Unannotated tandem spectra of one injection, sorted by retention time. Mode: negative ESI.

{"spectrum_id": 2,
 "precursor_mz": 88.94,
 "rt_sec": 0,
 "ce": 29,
 "peaks": [[88.08,8],[88.74,100]]}

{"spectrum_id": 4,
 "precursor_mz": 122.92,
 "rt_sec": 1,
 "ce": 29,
 "peaks": [[59.75,3],[77.82,7],[93.89,8],[103.89,3],[104.81,7],[122.88,100]]}

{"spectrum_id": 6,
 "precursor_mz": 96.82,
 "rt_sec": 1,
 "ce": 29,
 "peaks": [[52.66,3],[96.71,100]]}

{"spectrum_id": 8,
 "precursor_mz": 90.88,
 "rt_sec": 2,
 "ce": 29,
 "peaks": [[70.90,1],[88.97,2],[90.84,100]]}

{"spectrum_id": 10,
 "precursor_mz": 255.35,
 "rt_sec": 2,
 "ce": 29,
 "peaks": [[96.80,3],[100.89,4],[115.92,4],[183.25,4],[190.82,11],[191.81,3],[192.97,4],[210.97,31],[212.82,6],[226.04,2],[227.05,1],[228.00,7],[228.92,5],[230.96,6],[235.04,2],[235.96,9],[237.02,29],[238.19,6],[241.08,3],[241.98,3],[242.89,8],[255.35,100]]}

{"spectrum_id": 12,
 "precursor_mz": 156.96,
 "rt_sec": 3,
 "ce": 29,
 "peaks": [[110.86,1],[112.87,5],[116.90,1],[139.00,4],[156.99,100]]}

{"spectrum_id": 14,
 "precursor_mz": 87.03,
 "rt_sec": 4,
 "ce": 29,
 "peaks": [[85.97,9],[86.79,100]]}

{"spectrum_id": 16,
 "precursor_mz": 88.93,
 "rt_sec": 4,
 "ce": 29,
 "peaks": [[58.89,1],[88.79,100]]}

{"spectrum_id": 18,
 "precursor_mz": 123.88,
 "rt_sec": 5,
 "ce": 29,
 "peaks": [[61.80,100],[78.58,3],[79.62,83],[103.97,4],[104.91,7],[123.92,38]]}

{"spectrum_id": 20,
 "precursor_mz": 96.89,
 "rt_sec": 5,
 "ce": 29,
 "peaks": [[52.68,3],[96.77,100]]}

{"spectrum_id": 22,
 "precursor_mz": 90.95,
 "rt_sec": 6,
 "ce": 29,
 "peaks": [[70.95,1],[88.74,1],[90.85,100]]}

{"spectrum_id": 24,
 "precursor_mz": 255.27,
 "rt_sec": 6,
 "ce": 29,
 "peaks": [[114.91,5],[170.97,4],[179.04,2],[180.91,5],[191.17,1],[193.15,5],[198.65,4],[210.89,17],[211.73,7],[218.98,2],[225.22,10],[225.89,1],[227.19,5],[234.41,3],[235.89,15],[237.19,34],[238.21,5],[240.00,3],[242.63,9],[255.33,100]]}

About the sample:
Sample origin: Nicotiana tabacum
Preparation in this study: Lyophilized leaf (6 mg) extracted in methanol with recovery standards on a MicroLab STAR system; split for LC and GC. LC-MS on Thermo LTQ in positive and negative ion modes.
Material: leaf
Method: LC-MS negative ion mode, Thermo LTQ
Strain: White Burley
Title: M-CMV infected Nicotiana tabacum
